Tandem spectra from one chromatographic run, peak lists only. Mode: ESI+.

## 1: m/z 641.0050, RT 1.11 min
# mz	INTENSITY
248.9880	0.10
290.0347	0.11
445.8780	0.09
477.9806	0.13
516.8634	0.12
522.0261	0.15
535.1196	0.10
582.0198	0.12
583.0397	0.09
601.8892	0.13
602.0236	1.00
622.0327	0.10
637.9756	0.09
641.0104	0.20

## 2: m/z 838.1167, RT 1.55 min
# mz	INTENSITY
144.0832	0.28
145.0845	0.12
217.1001	0.20
227.9298	0.04
233.9855	0.06
352.9828	0.05
354.0894	0.05
621.9391	0.05
622.0261	1.00
623.0351	0.27
644.0082	0.26

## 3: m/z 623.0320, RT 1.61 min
# mz	INTENSITY
289.9427	0.09
331.9543	0.13
351.9586	0.09
393.9692	0.22
413.9751	0.15
415.9718	0.16
455.9882	0.20
457.9829	0.07
475.9918	0.24
477.9883	0.39
540.0057	1.00
541.0082	0.11
558.0156	0.36
623.0312	0.94

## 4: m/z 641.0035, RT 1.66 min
# mz	INTENSITY
319.9043	0.14
415.2417	0.17
510.3544	0.23
518.0130	0.22
529.5110	0.18
541.9941	0.17
582.0065	0.18
601.3013	0.13
601.8420	0.18
601.9233	0.17
602.0194	1.00
603.0337	0.40
619.9756	0.15
641.0026	0.68

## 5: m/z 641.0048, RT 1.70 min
# mz	INTENSITY
167.9982	0.06
239.1148	0.06
413.9647	0.08
445.9314	0.07
518.9597	0.06
540.0177	0.09
561.9930	0.08
582.0157	0.17
602.0150	1.00
603.0388	0.14
617.2496	0.07
617.9731	0.08
622.0344	0.09
637.9725	0.10

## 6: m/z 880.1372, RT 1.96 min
# mz	INTENSITY
214.0458	0.05
240.0426	0.03
259.0699	0.10
259.1151	1.00
260.1165	0.15
496.8961	0.04
572.9345	0.04
606.2295	0.04
615.0233	0.06
621.7448	0.04
643.9457	0.05
644.0285	0.05
660.9804	0.04
671.0672	0.05

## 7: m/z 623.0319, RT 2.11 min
# mz	INTENSITY
289.9403	0.08
331.9521	0.12
351.9579	0.09
393.9694	0.25
413.9748	0.16
415.9716	0.16
455.9865	0.22
457.9816	0.06
475.9935	0.22
477.9888	0.40
540.0052	1.00
541.0085	0.12
558.0163	0.35
623.0316	0.89

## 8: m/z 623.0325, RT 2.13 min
# mz	INTENSITY
289.9433	0.07
331.9525	0.14
351.9580	0.10
393.9692	0.28
413.9760	0.15
415.9719	0.16
455.9866	0.21
457.9831	0.06
475.9917	0.25
477.9883	0.41
540.0058	1.00
541.0084	0.12
558.0151	0.36
623.0322	0.86

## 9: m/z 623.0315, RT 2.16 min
# mz	INTENSITY
289.9415	0.08
331.9530	0.12
351.9597	0.09
393.9688	0.24
413.9760	0.17
415.9710	0.15
455.9861	0.21
457.9811	0.09
475.9930	0.26
477.9889	0.40
540.0053	1.00
541.0089	0.12
558.0163	0.36
623.0319	0.88

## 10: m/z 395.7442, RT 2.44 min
# mz	INTENSITY
126.0611	0.10
128.0749	0.10
129.1065	0.30
141.1018	0.16
157.1358	0.12
169.0983	0.16
181.0597	0.13
183.1496	0.17
185.1666	0.10
211.1426	0.15
244.1651	1.00
245.1643	0.13
266.1478	0.38
337.2061	0.10

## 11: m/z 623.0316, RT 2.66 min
# mz	INTENSITY
287.9478	0.05
289.9439	0.08
331.9530	0.13
351.9583	0.09
393.9694	0.22
413.9757	0.16
415.9718	0.15
455.9863	0.20
475.9927	0.25
477.9890	0.40
540.0064	1.00
541.0095	0.11
558.0166	0.33
623.0321	0.82

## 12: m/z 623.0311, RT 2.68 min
# mz	INTENSITY
289.9417	0.06
331.9523	0.11
351.9592	0.10
393.9697	0.24
413.9766	0.18
415.9704	0.14
455.9868	0.21
457.9831	0.07
475.9930	0.27
477.9875	0.42
540.0054	1.00
541.0076	0.10
558.0164	0.36
623.0316	0.95

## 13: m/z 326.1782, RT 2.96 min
# mz	INTENSITY
120.0833	0.40
121.0886	0.14
130.0665	0.37
132.0830	0.33
133.0877	0.09
142.0667	0.08
148.0646	0.09
159.0930	0.58
170.0604	1.00
171.0645	0.09
199.1402	0.09
228.1687	0.08
231.1489	0.16
281.0956	0.09

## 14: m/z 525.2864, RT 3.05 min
# mz	INTENSITY
120.0811	0.04
129.1080	0.03
136.0785	0.03
147.0779	0.04
180.1080	0.03
183.1506	0.02
199.1795	0.10
217.1284	0.03
222.1265	0.03
229.1528	0.04
284.1812	0.03
286.1104	0.02
398.1657	0.02
525.2887	1.00

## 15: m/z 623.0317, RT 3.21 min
# mz	INTENSITY
289.9422	0.07
331.9532	0.14
351.9596	0.09
393.9684	0.23
413.9746	0.14
415.9705	0.14
455.9855	0.19
457.9825	0.06
475.9919	0.24
477.9881	0.41
540.0052	1.00
541.0071	0.12
558.0157	0.32
623.0320	0.90

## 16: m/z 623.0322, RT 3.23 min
# mz	INTENSITY
289.9408	0.07
331.9525	0.13
351.9587	0.10
393.9688	0.22
413.9753	0.15
415.9693	0.16
455.9869	0.21
457.9809	0.07
475.9917	0.25
477.9878	0.41
540.0054	1.00
541.0073	0.12
558.0154	0.35
623.0318	0.91

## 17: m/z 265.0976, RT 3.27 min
# mz	INTENSITY
167.0618	0.05
182.0832	0.04
185.0718	0.17
193.0726	0.04
206.0832	1.00
207.0491	0.06
207.0898	0.39
208.0956	0.10
219.0912	0.30
220.0971	0.08
235.0824	0.16
247.0843	0.59
248.0972	0.08
265.0949	0.96

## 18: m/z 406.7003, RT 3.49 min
# mz	INTENSITY
120.0692	0.13
130.0658	0.19
159.0976	0.14
169.0960	0.20
185.0919	0.40
188.0707	1.00
205.0896	0.16
213.0861	0.52
283.1382	0.45
284.1270	0.38
302.1487	0.38
353.1517	0.19
381.1404	0.15
398.1686	0.25

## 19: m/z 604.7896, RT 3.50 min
# mz	INTENSITY
169.0995	0.03
188.0693	0.05
200.1395	0.03
205.0971	0.13
256.1416	0.03
257.1445	0.03
302.1482	1.00
303.1518	0.20
351.1979	0.03
397.1793	0.02
440.2233	0.04
441.2241	0.02
512.2067	0.12
592.2376	0.03

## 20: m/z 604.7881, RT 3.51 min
# mz	INTENSITY
129.1040	0.04
137.0521	0.04
168.0680	0.04
188.0703	0.05
205.0959	0.17
242.1701	0.04
263.1399	0.05
284.1328	0.04
302.1496	1.00
303.1480	0.18
370.2335	0.04
512.2096	0.13
513.2109	0.04
592.2241	0.04

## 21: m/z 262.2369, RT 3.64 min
# mz	INTENSITY
102.0940	0.08
145.0537	0.09
156.1730	0.04
156.9946	0.09
182.1922	0.05
183.0349	0.05
193.1018	0.05
200.2004	1.00
201.2065	0.12
202.1007	0.09
215.0336	0.05
223.0771	0.06
243.0509	0.05
262.2352	0.50

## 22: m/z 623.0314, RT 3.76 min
# mz	INTENSITY
289.9411	0.07
331.9525	0.13
351.9585	0.09
393.9688	0.25
413.9757	0.16
415.9693	0.15
455.9866	0.23
457.9830	0.08
475.9943	0.23
477.9888	0.41
540.0056	1.00
541.0084	0.13
558.0174	0.33
623.0328	0.87

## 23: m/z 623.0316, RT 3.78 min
# mz	INTENSITY
289.9410	0.09
331.9529	0.13
351.9567	0.10
393.9689	0.23
413.9750	0.16
415.9710	0.13
455.9854	0.21
457.9805	0.08
475.9919	0.24
477.9878	0.37
540.0042	1.00
541.0080	0.11
558.0156	0.32
623.0314	0.87

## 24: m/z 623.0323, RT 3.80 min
# mz	INTENSITY
289.9420	0.08
331.9529	0.13
351.9595	0.12
393.9688	0.25
413.9751	0.16
415.9712	0.15
455.9874	0.21
457.9832	0.07
475.9929	0.23
477.9893	0.39
540.0051	1.00
541.0090	0.11
558.0160	0.37
623.0313	0.94

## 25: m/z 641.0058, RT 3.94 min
# mz	INTENSITY
136.0762	0.07
215.1025	0.10
229.1593	0.16
245.0892	0.07
290.9308	0.07
363.0726	0.06
383.0919	0.07
436.7907	0.07
454.1421	0.08
540.0010	0.11
551.8031	0.06
582.0194	0.10
602.0223	1.00
603.0249	0.13

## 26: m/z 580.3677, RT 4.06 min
# mz	INTENSITY
102.0551	0.06
120.0682	1.00
121.0720	0.10
149.1344	0.05
170.1879	0.05
177.1119	0.05
263.2449	0.11
361.9563	0.05
364.2742	0.09
380.2700	0.10
382.3021	0.28
383.2980	0.09
399.2915	0.07
415.1328	0.06

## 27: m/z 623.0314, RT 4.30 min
# mz	INTENSITY
331.9526	0.13
351.9590	0.10
353.9548	0.06
393.9693	0.25
413.9738	0.16
415.9709	0.13
455.9856	0.19
457.9835	0.07
475.9918	0.22
477.9881	0.41
540.0052	1.00
541.0102	0.12
558.0159	0.33
623.0310	0.89

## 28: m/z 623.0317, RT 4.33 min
# mz	INTENSITY
289.9416	0.08
331.9528	0.12
351.9569	0.08
393.9684	0.22
413.9751	0.14
415.9702	0.14
455.9843	0.18
457.9829	0.07
475.9939	0.21
477.9872	0.40
540.0051	1.00
541.0116	0.11
558.0162	0.32
623.0328	0.91

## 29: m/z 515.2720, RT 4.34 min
# mz	INTENSITY
136.0768	1.00
170.1909	0.61
195.1703	0.27
212.1016	0.41
233.0924	0.39
239.2136	0.11
250.1198	0.22
257.2187	0.16
260.0999	0.11
261.0867	0.24
278.1125	0.13
299.1345	0.22
299.2314	0.15
316.1567	0.17

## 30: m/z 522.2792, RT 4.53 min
# mz	INTENSITY
136.0778	1.00
184.2070	0.68
185.2085	0.12
191.0827	0.15
209.0930	0.13
212.1047	0.32
233.0901	0.21
234.0969	0.12
243.1147	0.15
261.0851	0.15
272.2380	0.13
278.1147	0.15
299.1363	0.12
313.2457	0.21

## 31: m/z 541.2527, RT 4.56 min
# mz	INTENSITY
517.7389	0.03
518.2513	0.02
518.7435	0.04
519.2502	0.02
523.7379	0.06
524.2302	0.03
526.2458	0.06
526.7460	0.03
527.2579	0.06
532.2474	0.12
532.7427	0.19
533.2413	0.11
533.7427	0.03
541.2535	1.00

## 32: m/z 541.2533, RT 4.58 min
# mz	INTENSITY
136.0751	0.04
517.2445	0.03
517.7353	0.05
518.2452	0.04
523.7258	0.04
524.2332	0.06
526.2463	0.06
526.7418	0.05
527.2588	0.07
532.2462	0.14
532.7388	0.29
533.2455	0.13
533.7480	0.05
541.2525	1.00

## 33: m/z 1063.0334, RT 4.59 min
# mz	INTENSITY
253.1037	0.24
434.2583	0.13
442.1772	0.14
478.2956	0.14
541.2593	1.00
541.7518	0.59
648.7955	0.13
655.2073	0.22
677.7407	0.18
718.2255	0.13
725.4991	0.15
822.2363	0.13
1044.5554	0.14
1063.0463	0.15

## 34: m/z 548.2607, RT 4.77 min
# mz	INTENSITY
120.0676	0.11
136.0743	0.04
370.2943	0.09
522.2348	0.04
530.2522	0.05
530.7377	0.05
531.2413	0.04
533.2543	0.05
534.2672	0.04
535.2606	0.03
539.2548	0.12
539.7480	0.18
540.2556	0.07
548.2616	1.00

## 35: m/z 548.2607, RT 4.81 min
# mz	INTENSITY
370.2892	0.04
378.6771	0.05
521.7455	0.05
524.7414	0.04
525.2467	0.05
530.7540	0.06
531.2594	0.04
533.2524	0.05
534.2609	0.05
539.2495	0.21
539.7492	0.19
540.2466	0.11
541.7448	0.03
548.2628	1.00

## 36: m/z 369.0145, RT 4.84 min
# mz	INTENSITY
150.1347	0.06
188.8484	0.05
197.0154	0.04
251.2404	0.06
269.9211	0.05
284.1877	0.05
298.2518	0.05
311.1683	0.05
334.3085	0.09
351.9608	0.04
352.2617	0.05
352.3200	1.00
353.0156	0.05
353.3234	0.17

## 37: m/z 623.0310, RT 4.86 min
# mz	INTENSITY
289.9422	0.07
331.9518	0.10
351.9572	0.08
353.9553	0.08
393.9698	0.21
413.9767	0.14
415.9709	0.15
455.9852	0.19
475.9946	0.18
477.9891	0.40
540.0054	1.00
541.0089	0.14
558.0170	0.34
623.0330	0.93

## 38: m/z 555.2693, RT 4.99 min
# mz	INTENSITY
136.0789	0.07
484.2289	0.03
524.7652	0.03
532.2689	0.03
532.7523	0.06
537.2682	0.03
537.7528	0.04
538.2589	0.07
540.2501	0.03
541.2734	0.07
546.2603	0.17
546.7614	0.20
547.2618	0.09
555.2699	1.00

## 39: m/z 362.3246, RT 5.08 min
# mz	INTENSITY
102.0944	0.03
132.1040	0.06
146.1302	0.03
152.0580	0.03
194.1363	0.04
212.2394	0.22
213.2416	0.04
247.9237	0.03
256.2614	0.64
257.2665	0.08
265.1454	0.03
300.2881	1.00
301.2953	0.14
362.3234	0.91

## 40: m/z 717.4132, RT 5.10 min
# mz	INTENSITY
101.0722	0.11
102.0592	0.12
115.0889	0.16
132.1020	0.12
198.1238	0.11
226.1183	0.63
227.1199	0.21
233.1480	0.44
327.1610	0.11
370.2546	0.18
441.2256	0.15
458.2598	1.00
459.2693	0.27
607.3116	0.27

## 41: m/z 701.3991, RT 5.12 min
# mz	INTENSITY
102.0586	0.27
115.0895	0.57
187.1442	0.18
198.1236	0.31
226.1183	1.00
226.2155	0.30
231.0990	0.24
309.1543	0.15
327.1670	0.22
328.2462	0.31
356.2422	0.50
357.2430	0.14
558.2985	0.13
575.3183	0.14

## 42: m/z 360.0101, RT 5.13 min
# mz	INTENSITY
102.0924	0.12
132.1038	0.13
159.0597	0.10
170.1252	0.11
190.1419	0.09
190.9730	0.11
193.0416	0.09
212.2353	0.50
213.1959	0.10
256.2640	1.00
273.1953	0.11
300.2860	0.84
301.2158	0.10
301.2908	0.12

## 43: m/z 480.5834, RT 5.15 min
# mz	INTENSITY
97.1060	0.20
102.0586	1.00
115.0876	0.50
116.0901	0.23
123.1200	0.22
209.1904	0.21
226.1169	0.27
226.2161	0.51
233.1286	0.19
243.1116	0.20
381.1429	0.21
393.1594	0.24
432.6817	0.19
450.2056	0.53

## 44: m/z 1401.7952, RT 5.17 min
# mz	INTENSITY
101.0764	0.14
226.1205	0.36
274.2716	1.00
275.2762	0.19
327.1653	0.14
398.2358	0.36
432.2124	0.13
461.2463	0.16
575.3246	0.13
932.5011	0.22
933.4900	0.19
1046.5566	0.16
1384.7841	0.12
1401.8136	0.47

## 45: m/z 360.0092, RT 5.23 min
# mz	INTENSITY
106.0571	0.08
132.0977	0.10
146.1174	0.16
147.1097	0.12
209.1227	0.08
256.2623	0.46
257.2685	0.08
263.1024	0.09
294.9823	0.10
297.0631	0.08
300.2870	1.00
301.2881	0.08
344.3149	0.13
358.2310	0.08

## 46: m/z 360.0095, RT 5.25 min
# mz	INTENSITY
109.1037	0.10
123.0835	0.10
193.0664	0.09
197.0629	0.13
206.1324	0.10
223.0080	0.09
251.1235	0.12
256.2600	0.63
274.9258	0.09
300.2869	1.00
301.2916	0.13
326.0302	0.09
339.2263	0.11
344.3147	0.19

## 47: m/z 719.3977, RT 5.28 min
# mz	INTENSITY
102.0588	0.74
115.0900	1.00
187.1472	0.19
198.1243	0.21
226.1184	1.00
240.2309	0.62
327.1654	0.18
342.2624	0.62
370.2567	0.75
371.2605	0.22
506.3167	0.33
534.7726	0.34
535.2714	0.19
719.3957	0.97

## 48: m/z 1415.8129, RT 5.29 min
# mz	INTENSITY
115.0903	0.18
226.1174	0.27
327.1672	0.15
558.2909	0.12
575.3189	0.10
833.4086	0.08
904.4818	0.10
932.4741	0.40
933.4825	0.21
1046.5571	0.17
1316.7397	0.11
1317.7498	0.08
1387.8297	0.10
1415.8157	1.00

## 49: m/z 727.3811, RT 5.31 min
# mz	INTENSITY
115.0906	0.28
132.1047	0.23
198.1236	0.17
215.1409	0.23
226.1180	0.43
233.1517	0.49
327.1637	0.22
384.2717	0.18
441.2365	0.22
458.2585	1.00
459.2616	0.23
607.3110	0.33
705.3712	0.16
727.3793	0.60

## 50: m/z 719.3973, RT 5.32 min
# mz	INTENSITY
102.0580	0.42
115.0910	0.75
187.1437	0.13
198.1243	0.24
226.1185	1.00
231.0987	0.15
240.2300	0.57
241.2351	0.12
327.1655	0.17
342.2623	0.33
370.2580	0.65
371.2503	0.14
506.3184	0.19
719.3981	0.35

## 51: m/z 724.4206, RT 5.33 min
# mz	INTENSITY
115.0902	0.27
198.1218	0.15
226.1193	0.71
227.1213	0.14
233.1482	0.58
327.1645	0.16
343.1941	0.16
361.2106	0.14
384.2748	0.14
440.2538	0.19
441.2319	0.21
458.2586	1.00
459.2623	0.31
607.3117	0.37

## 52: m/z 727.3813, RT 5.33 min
# mz	INTENSITY
115.0884	0.26
132.1043	0.12
198.1222	0.12
226.1197	0.62
233.1477	0.40
327.1616	0.17
343.1931	0.14
384.2755	0.14
441.2346	0.22
442.2374	0.11
458.2575	1.00
459.2624	0.22
607.3059	0.26
727.3807	0.65

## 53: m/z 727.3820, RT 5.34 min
# mz	INTENSITY
115.0898	0.16
169.1333	0.12
226.1201	0.70
233.1497	0.18
327.1627	0.13
384.2747	0.15
441.2325	0.14
458.2593	0.51
459.2681	0.12
520.7430	0.11
542.7558	0.11
607.3146	0.16
705.3651	0.23
727.3807	1.00

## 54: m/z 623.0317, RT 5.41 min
# mz	INTENSITY
289.9412	0.09
331.9527	0.15
351.9565	0.10
393.9702	0.26
413.9746	0.16
415.9710	0.16
455.9864	0.22
457.9787	0.08
475.9925	0.27
477.9893	0.45
540.0049	1.00
541.0095	0.13
558.0168	0.36
623.0324	0.93

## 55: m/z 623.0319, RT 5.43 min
# mz	INTENSITY
289.9410	0.10
331.9540	0.12
351.9581	0.10
393.9695	0.30
413.9742	0.19
415.9706	0.14
455.9859	0.21
457.9829	0.07
475.9933	0.24
477.9881	0.43
540.0054	1.00
541.0098	0.10
558.0175	0.35
623.0317	0.88

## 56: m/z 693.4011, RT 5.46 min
# mz	INTENSITY
102.0593	0.16
115.0906	0.63
169.1338	0.13
187.1471	0.12
198.1245	0.45
203.1012	0.09
226.1192	1.00
227.1245	0.09
231.0975	0.22
309.1572	0.15
312.2523	0.12
327.1626	0.16
340.2455	0.58
575.3205	0.11

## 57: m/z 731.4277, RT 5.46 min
# mz	INTENSITY
115.0908	0.35
187.1453	0.19
195.0034	0.18
198.1240	0.18
226.1191	0.74
233.1494	0.24
327.1685	0.31
343.1901	0.18
398.2853	0.28
441.2346	0.22
458.2600	1.00
459.2641	0.27
472.2725	0.25
607.3074	0.24

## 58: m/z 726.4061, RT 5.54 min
# mz	INTENSITY
102.0591	0.52
115.0896	0.79
198.1238	0.15
226.1179	0.73
254.2471	0.53
356.2770	0.45
384.2704	0.47
385.2741	0.19
520.3344	0.28
526.2595	0.23
526.7579	0.20
534.7725	0.24
535.2726	0.18
726.4057	1.00

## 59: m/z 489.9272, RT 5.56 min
# mz	INTENSITY
102.0568	0.14
115.0902	0.19
135.1222	0.12
169.1301	0.08
195.0027	1.00
219.2099	0.09
254.2479	0.08
299.1679	0.09
299.2573	0.71
300.2663	0.12
356.2721	0.10
425.1673	0.09
465.1717	0.10
487.3264	0.08

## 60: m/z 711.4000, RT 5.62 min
# mz	INTENSITY
102.0586	0.54
103.0631	0.13
115.0896	0.82
198.1246	0.23
226.1200	1.00
227.1138	0.13
254.2490	0.15
309.1530	0.13
354.2594	0.55
355.2707	0.13
490.3178	0.16
534.7728	0.16
537.4865	0.18
711.3940	0.21

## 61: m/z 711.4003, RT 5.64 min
# mz	INTENSITY
102.0572	0.51
115.0908	0.71
169.1356	0.11
187.1433	0.13
198.1255	0.23
226.1205	1.00
326.2672	0.15
327.1635	0.09
354.2621	0.37
355.2671	0.18
437.1956	0.09
490.3251	0.32
537.4926	0.12
711.3963	0.21

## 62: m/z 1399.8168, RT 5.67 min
# mz	INTENSITY
115.0924	0.19
169.1356	0.15
226.1212	0.39
327.1625	0.24
328.1529	0.14
461.2375	0.15
631.3972	0.13
904.4745	0.19
932.4714	0.30
933.4669	0.13
1047.5741	0.14
1301.7689	0.14
1371.8181	0.15
1399.8269	1.00

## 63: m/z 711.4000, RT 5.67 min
# mz	INTENSITY
102.0593	0.32
115.0892	1.00
116.0935	0.10
198.1290	0.22
226.1207	0.82
227.1217	0.29
327.1602	0.14
354.2596	0.40
355.2706	0.13
370.2554	0.10
490.3138	0.19
537.4825	0.35
538.4811	0.10
711.4033	0.10

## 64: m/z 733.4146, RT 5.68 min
# mz	INTENSITY
102.0591	0.93
115.0897	1.00
198.1253	0.18
226.1175	0.95
231.0979	0.15
268.2637	0.50
370.2930	0.47
398.2885	0.78
526.2504	0.23
526.7693	0.18
534.3525	0.33
534.7726	0.25
535.2728	0.14
733.4147	0.67

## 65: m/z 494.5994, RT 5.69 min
# mz	INTENSITY
102.0569	0.21
115.0907	0.16
149.1332	0.07
176.9948	0.35
195.0020	1.00
196.0051	0.10
209.0910	0.07
226.1190	0.07
269.0376	0.12
299.2548	0.58
300.2561	0.07
381.1429	0.09
401.2059	0.25
419.2038	0.09

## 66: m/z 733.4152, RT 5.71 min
# mz	INTENSITY
102.0577	0.64
115.0902	1.00
187.1441	0.35
195.0047	0.25
198.1282	0.25
226.1208	1.00
227.1170	0.19
231.0948	0.33
268.2639	0.92
370.2899	0.52
371.2985	0.22
398.2888	0.41
534.3543	0.21
733.4120	0.37

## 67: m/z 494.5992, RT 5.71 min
# mz	INTENSITY
102.0602	0.26
111.1228	0.15
115.0926	0.30
121.1050	0.11
176.9928	0.36
181.0972	0.13
195.0030	1.00
268.2626	0.15
299.2573	0.47
300.2628	0.21
352.2810	0.19
401.2080	0.22
429.1750	0.10
433.1842	0.12

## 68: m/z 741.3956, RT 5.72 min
# mz	INTENSITY
115.0919	0.26
198.1291	0.15
215.1420	0.15
226.1174	0.69
233.1470	0.38
327.1623	0.21
343.1939	0.15
361.2043	0.18
441.2269	0.38
458.2603	1.00
459.2687	0.20
607.3050	0.24
719.3854	0.15
741.3962	0.60

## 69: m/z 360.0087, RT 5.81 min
# mz	INTENSITY
102.0918	0.06
189.0224	0.05
202.1072	0.03
223.1413	0.04
236.9433	0.03
256.2679	0.06
259.1702	0.04
298.3078	1.00
299.3134	0.25
300.2973	0.07
342.3308	0.06
343.3385	0.05
357.1534	0.04

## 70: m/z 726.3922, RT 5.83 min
# mz	INTENSITY
102.0608	0.11
115.0902	0.25
226.1166	0.12
419.2398	0.10
485.7097	0.13
520.7277	0.12
533.7468	0.10
542.7540	0.13
543.7624	0.09
704.3793	0.20
704.8699	0.14
717.3929	0.09
717.9026	0.08
726.3937	1.00

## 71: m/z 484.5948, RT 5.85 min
# mz	INTENSITY
102.0593	1.00
109.1023	0.23
115.0894	0.77
181.0954	0.28
226.1188	0.39
243.1132	0.38
415.1743	0.31
433.1795	0.26
442.1872	0.29
450.1932	0.38
463.6927	0.33
464.1968	0.23
474.1713	0.26
477.2086	0.22

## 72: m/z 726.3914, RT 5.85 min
# mz	INTENSITY
102.0582	0.07
115.0884	0.07
181.0967	0.05
226.1140	0.07
520.7386	0.11
521.2491	0.06
542.7482	0.11
543.2578	0.08
543.7521	0.05
655.8478	0.07
704.3820	0.14
704.8743	0.10
717.8837	0.07
726.3936	1.00

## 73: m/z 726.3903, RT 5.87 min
# mz	INTENSITY
102.0587	0.13
115.0909	0.35
226.1195	0.41
231.0980	0.19
282.2766	0.10
312.1511	0.11
412.3009	0.17
463.6939	0.11
485.7245	0.21
543.2535	0.14
552.4993	0.10
704.3849	0.12
717.3809	0.12
726.3917	1.00

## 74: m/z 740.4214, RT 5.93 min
# mz	INTENSITY
102.0583	0.46
115.0896	1.00
198.1218	0.14
226.1192	0.81
265.2513	0.14
282.2794	0.64
327.1650	0.14
384.3065	0.29
412.3026	0.55
413.3074	0.14
526.2617	0.19
534.7650	0.19
548.3629	0.28
740.4245	0.59

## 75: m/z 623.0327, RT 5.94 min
# mz	INTENSITY
289.9422	0.07
331.9518	0.10
351.9555	0.08
393.9706	0.25
413.9761	0.14
415.9714	0.13
455.9876	0.20
457.9809	0.08
475.9929	0.22
477.9886	0.43
540.0062	1.00
541.0081	0.10
558.0149	0.37
623.0321	0.98

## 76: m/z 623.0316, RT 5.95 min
# mz	INTENSITY
331.9533	0.14
351.9590	0.09
353.9535	0.06
393.9690	0.22
413.9772	0.17
415.9700	0.18
455.9852	0.22
457.9828	0.07
475.9917	0.22
477.9876	0.40
540.0057	1.00
541.0094	0.11
558.0173	0.35
623.0314	0.94

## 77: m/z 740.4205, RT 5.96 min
# mz	INTENSITY
102.0573	0.53
115.0905	1.00
116.0936	0.15
198.1214	0.12
201.1201	0.10
226.1183	0.79
227.1145	0.18
282.2761	0.25
384.3059	0.15
412.3018	0.19
413.3059	0.19
548.3597	0.17
548.3870	0.19
740.4294	0.18

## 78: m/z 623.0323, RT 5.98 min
# mz	INTENSITY
289.9417	0.06
331.9522	0.13
351.9586	0.13
393.9690	0.25
413.9759	0.17
415.9719	0.14
455.9859	0.22
457.9842	0.07
475.9922	0.25
477.9880	0.42
540.0055	1.00
541.0064	0.11
558.0164	0.33
623.0307	0.90

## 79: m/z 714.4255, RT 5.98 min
# mz	INTENSITY
102.0586	0.17
115.0900	0.64
198.1242	0.32
226.1186	1.00
227.1200	0.18
231.0988	0.31
309.1507	0.12
327.1640	0.21
330.1629	0.14
382.2941	0.48
383.2975	0.14
523.7795	0.13
558.2929	0.12
575.3184	0.15

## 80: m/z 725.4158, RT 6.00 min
# mz	INTENSITY
102.0589	0.58
115.0898	1.00
187.1443	0.31
198.1226	0.43
226.1174	0.72
309.1519	0.14
381.3108	0.16
382.2931	0.50
383.3028	0.15
518.3545	0.34
519.3597	0.17
537.4868	0.14
551.5029	0.32
725.4154	0.44

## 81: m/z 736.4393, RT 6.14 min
# mz	INTENSITY
102.0586	0.19
115.0889	0.27
187.1468	0.14
198.1243	0.30
226.1191	1.00
227.1224	0.10
231.1000	0.18
296.2955	0.25
309.1559	0.12
327.1648	0.18
330.1643	0.14
398.3269	0.18
426.3221	0.32
575.3187	0.11

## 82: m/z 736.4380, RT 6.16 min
# mz	INTENSITY
102.0598	0.35
115.0889	0.44
187.1486	0.26
195.0079	0.18
198.1213	0.13
203.1067	0.31
213.0848	0.26
226.1196	1.00
227.1232	0.32
231.1046	0.26
296.2917	0.35
309.1584	0.17
426.3185	0.26
575.3182	0.15

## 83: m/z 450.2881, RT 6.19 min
# mz	INTENSITY
111.0415	0.06
133.0454	0.05
159.0493	0.04
199.0551	0.04
201.1179	0.04
207.0542	0.05
218.0915	0.04
244.9855	0.05
338.3423	0.05
338.9795	0.05
406.2248	0.08
419.1746	0.06
421.4232	0.05
450.2895	1.00

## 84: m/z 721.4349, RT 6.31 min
# mz	INTENSITY
102.0584	0.30
115.0899	0.24
183.1436	0.22
197.0854	0.19
198.1219	0.23
226.1263	0.46
239.2391	0.23
396.3142	0.25
397.3376	0.18
511.3958	0.20
551.4984	1.00
552.5054	0.43
588.3054	0.20
622.0354	0.26

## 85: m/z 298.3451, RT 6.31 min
# mz	INTENSITY
107.0957	0.04
115.0915	0.05
135.1204	0.05
136.0155	0.06
156.1786	0.09
158.1910	0.13
184.2085	0.08
186.2216	0.19
203.9397	0.05
210.1073	0.05
228.9873	0.06
236.1227	0.06
266.9957	0.09
298.3443	1.00

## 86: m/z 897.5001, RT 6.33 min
# mz	INTENSITY
100.0789	0.05
106.0765	0.04
117.0901	0.05
131.0660	0.08
131.0889	0.04
222.1472	0.05
279.0643	0.04
279.2280	0.05
363.0758	0.05
405.1790	0.04
433.2617	0.04
720.8965	0.05
897.5028	1.00

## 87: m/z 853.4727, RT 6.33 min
# mz	INTENSITY
105.0760	0.03
146.0839	0.03
198.9704	0.02
221.1365	0.03
225.1049	0.03
225.1317	0.07
235.1579	0.05
243.0443	0.03
289.2096	0.02
293.0826	0.03
551.4962	0.03
643.9658	0.03
753.4525	0.03
853.4714	1.00

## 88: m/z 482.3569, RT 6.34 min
# mz	INTENSITY
97.0815	0.07
97.8572	0.02
102.0582	0.35
105.0693	0.03
115.0888	1.00
116.0909	0.12
216.1214	0.03
226.1198	0.07
229.0941	0.03
303.0130	0.03
303.0798	0.04
307.3041	0.04
392.2957	0.03
421.9314	0.03

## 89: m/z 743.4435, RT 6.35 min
# mz	INTENSITY
102.0592	0.15
115.0896	0.30
133.0888	0.31
195.0051	0.36
198.1229	0.14
199.1298	0.16
226.1196	1.00
231.0984	0.25
269.1569	0.12
309.1627	0.16
327.1584	0.16
412.3404	0.19
440.3301	0.16
441.3262	0.14

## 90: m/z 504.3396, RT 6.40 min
# mz	INTENSITY
137.0462	0.15
137.0699	0.50
154.0514	0.06
158.0602	0.06
228.1501	0.06
260.1266	0.06
283.2653	0.12
390.2683	0.12
433.1889	0.18
434.2018	0.14
435.1925	0.06
451.1955	0.17
501.2208	0.06
504.3361	1.00

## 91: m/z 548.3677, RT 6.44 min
# mz	INTENSITY
131.0842	0.03
137.0708	0.27
163.1160	0.09
164.1146	0.06
199.1945	0.03
280.8936	0.03
290.1181	0.04
308.1179	0.11
308.1766	0.03
309.1641	0.03
379.1474	0.04
434.2887	0.03
435.2800	0.05
548.3627	1.00

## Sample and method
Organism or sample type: Bacillus subtilis
Mass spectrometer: maXis
Study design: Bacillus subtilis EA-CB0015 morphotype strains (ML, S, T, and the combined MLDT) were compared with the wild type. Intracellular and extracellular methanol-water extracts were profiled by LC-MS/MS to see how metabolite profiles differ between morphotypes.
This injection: strain: EA-CB0015; genotype: morphotype T
Data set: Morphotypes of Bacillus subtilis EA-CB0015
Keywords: Bacillus subtilis, Morphotype B. subtilis
MassIVE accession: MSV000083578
